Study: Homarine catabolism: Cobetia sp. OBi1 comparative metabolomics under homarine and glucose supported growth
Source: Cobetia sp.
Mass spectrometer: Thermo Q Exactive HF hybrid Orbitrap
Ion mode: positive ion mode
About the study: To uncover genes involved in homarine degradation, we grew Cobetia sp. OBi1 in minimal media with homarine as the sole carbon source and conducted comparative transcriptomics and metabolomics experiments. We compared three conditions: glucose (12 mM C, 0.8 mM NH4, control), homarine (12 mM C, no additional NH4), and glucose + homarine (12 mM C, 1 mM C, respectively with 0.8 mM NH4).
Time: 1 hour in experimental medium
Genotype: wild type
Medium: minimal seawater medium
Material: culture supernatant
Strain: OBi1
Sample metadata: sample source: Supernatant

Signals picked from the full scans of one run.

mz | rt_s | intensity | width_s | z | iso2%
415.212 | 1297 | 1.9e4 | 53 | - | -
100.076 | 1298 | 2.0e5 | 34 | - | -
240.998 | 1299 | 2.2e4 | 111 | - | -
100.087 | 1300 | 1.8e5 | 9 | - | -
247.961 | 1300 | 1.9e4 | 20 | - | -
94.046 | 1301 | 1.3e5 | 48 | - | -
155.107 | 1301 | 2.1e4 | 89 | - | -
164.136 | 1301 | 1.9e4 | 33 | - | -
74.061 | 1303 | 1.8e5 | 32 | - | -
114.055 | 1303 | 1.8e4 | 5 | - | -
75.056 | 1304 | 1.2e5 | 10 | - | -
353.936 | 1304 | 2.4e4 | 19 | - | -
101.071 | 1305 | 1.6e5 | 30 | - | -
118.087 | 1306 | 1.5e5 | 22 | - | -
119.082 | 1306 | 2.1e4 | 18 | - | -
140.144 | 1306 | 1.8e4 | 13 | - | -
75.056 | 1309 | 1.2e5 | 12 | - | -
100.087 | 1310 | 2.0e5 | 5 | - | -
108.081 | 1313 | 1.8e4 | 10 | - | -
75.100 | 1314 | 1.1e5 | 7 | - | -
211.170 | 1315 | 1.9e4 | 57 | - | -
